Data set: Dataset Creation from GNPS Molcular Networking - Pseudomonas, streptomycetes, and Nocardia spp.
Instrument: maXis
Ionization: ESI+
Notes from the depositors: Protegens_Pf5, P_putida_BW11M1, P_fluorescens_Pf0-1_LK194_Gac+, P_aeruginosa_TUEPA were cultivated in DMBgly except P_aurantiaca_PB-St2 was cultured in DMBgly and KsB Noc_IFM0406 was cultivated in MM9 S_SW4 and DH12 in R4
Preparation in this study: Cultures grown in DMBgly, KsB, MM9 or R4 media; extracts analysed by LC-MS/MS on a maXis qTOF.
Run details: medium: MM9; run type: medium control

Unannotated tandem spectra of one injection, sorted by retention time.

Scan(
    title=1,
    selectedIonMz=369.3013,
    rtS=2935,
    ms2=[
    (369.298, 100),
    (367.244, 1),
    (367.210, 1),
    (367.173, 1),
    (345.026, 1),
    (343.030, 1),
    (327.231, 1),
    (325.330, 1),
    (285.009, 2),
    (283.264, 1),
    (282.279, 1),
    (266.998, 1),
    (231.082, 1),
    (197.058, 1),
    (189.165, 1),
    (134.086, 1),
    (101.071, 1),
    (97.102, 1),
    (74.095, 1),
    (73.047, 1),
    (71.085, 1),
    (69.069, 1)
]
)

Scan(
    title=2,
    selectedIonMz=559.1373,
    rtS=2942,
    ms2=[
    (559.132, 100),
    (359.067, 4),
    (358.069, 8),
    (357.069, 18),
    (356.071, 7),
    (355.071, 5),
    (301.060, 7),
    (300.063, 3),
    (299.062, 5),
    (287.008, 7),
    (286.010, 4),
    (285.010, 5),
    (283.050, 2),
    (268.997, 5),
    (266.999, 2),
    (226.063, 3),
    (225.061, 8),
    (225.044, 3),
    (224.065, 4),
    (223.063, 9),
    (207.034, 2),
    (73.046, 4)
]
)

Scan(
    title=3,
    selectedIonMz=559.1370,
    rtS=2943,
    ms2=[
    (559.132, 100),
    (359.066, 3),
    (358.069, 9),
    (357.068, 18),
    (356.071, 7),
    (355.071, 6),
    (302.060, 2),
    (301.060, 6),
    (300.063, 3),
    (299.062, 5),
    (288.008, 2),
    (287.008, 7),
    (286.011, 3),
    (285.010, 5),
    (283.050, 3),
    (281.051, 2),
    (268.997, 4),
    (225.061, 7),
    (225.043, 4),
    (224.064, 4),
    (223.064, 9),
    (73.047, 5)
]
)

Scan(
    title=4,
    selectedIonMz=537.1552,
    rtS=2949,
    ms2=[
    (372.102, 5),
    (371.102, 12),
    (359.029, 7),
    (357.068, 22),
    (356.071, 35),
    (355.070, 100),
    (301.060, 6),
    (300.063, 11),
    (299.062, 43),
    (287.008, 12),
    (286.010, 23),
    (285.010, 87),
    (281.051, 16),
    (268.000, 8),
    (266.999, 35),
    (226.044, 5),
    (225.061, 6),
    (225.043, 25),
    (224.065, 11),
    (223.064, 61),
    (207.033, 13),
    (73.047, 44)
]
)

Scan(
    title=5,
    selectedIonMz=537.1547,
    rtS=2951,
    ms2=[
    (371.100, 10),
    (359.028, 7),
    (357.068, 25),
    (356.071, 36),
    (355.070, 100),
    (301.060, 6),
    (300.063, 12),
    (299.062, 52),
    (287.008, 12),
    (286.010, 22),
    (285.010, 90),
    (281.052, 14),
    (268.000, 6),
    (266.999, 29),
    (226.044, 5),
    (225.062, 6),
    (225.043, 28),
    (224.065, 10),
    (223.064, 63),
    (207.033, 10),
    (91.057, 6),
    (73.047, 48)
]
)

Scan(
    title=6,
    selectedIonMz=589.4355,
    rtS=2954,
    ms2=[
    (589.429, 100),
    (587.413, 2),
    (354.263, 1),
    (338.343, 3),
    (321.316, 1),
    (303.306, 1),
    (280.189, 1),
    (257.267, 1),
    (256.264, 11),
    (250.177, 1)
]
)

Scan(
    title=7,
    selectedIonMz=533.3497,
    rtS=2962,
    ms2=[
    (533.345, 52),
    (531.386, 7),
    (531.326, 2),
    (279.250, 17),
    (278.246, 100)
]
)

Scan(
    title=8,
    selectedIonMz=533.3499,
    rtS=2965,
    ms2=[
    (533.345, 100),
    (531.387, 9),
    (478.288, 1),
    (477.283, 5),
    (279.250, 11),
    (278.246, 66),
    (256.263, 2)
]
)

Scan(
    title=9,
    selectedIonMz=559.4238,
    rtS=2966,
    ms2=[
    (559.419, 100),
    (557.443, 1),
    (557.386, 1),
    (557.365, 1),
    (557.171, 1),
    (358.069, 1),
    (357.065, 1),
    (305.249, 1),
    (305.183, 1),
    (303.231, 1),
    (287.239, 1),
    (285.010, 1),
    (260.246, 1),
    (259.242, 7),
    (257.267, 1),
    (256.264, 12),
    (225.065, 1)
]
)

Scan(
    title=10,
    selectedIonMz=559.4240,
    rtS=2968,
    ms2=[
    (559.419, 100),
    (557.440, 1),
    (557.400, 1),
    (557.371, 1),
    (557.169, 1),
    (358.065, 1),
    (357.071, 1),
    (356.071, 1),
    (305.248, 1),
    (303.230, 1),
    (301.141, 1),
    (287.237, 1),
    (260.246, 2),
    (259.242, 5),
    (257.267, 2),
    (256.264, 13),
    (225.062, 1),
    (223.067, 1),
    (95.086, 1)
]
)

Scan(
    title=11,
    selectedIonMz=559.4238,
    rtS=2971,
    ms2=[
    (559.419, 100),
    (557.402, 1),
    (557.368, 1),
    (557.170, 1),
    (358.071, 1),
    (357.067, 1),
    (305.249, 1),
    (301.059, 1),
    (287.236, 1),
    (287.009, 1),
    (260.244, 1),
    (259.242, 4),
    (257.266, 1),
    (256.264, 11)
]
)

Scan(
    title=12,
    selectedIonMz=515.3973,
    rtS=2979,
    ms2=[
    (515.392, 100),
    (513.412, 1),
    (513.390, 1),
    (513.366, 1),
    (513.346, 1),
    (476.288, 1),
    (474.288, 1),
    (227.128, 1),
    (213.111, 1),
    (186.147, 1),
    (174.973, 1),
    (156.962, 1),
    (123.117, 1),
    (101.071, 1),
    (89.060, 1)
]
)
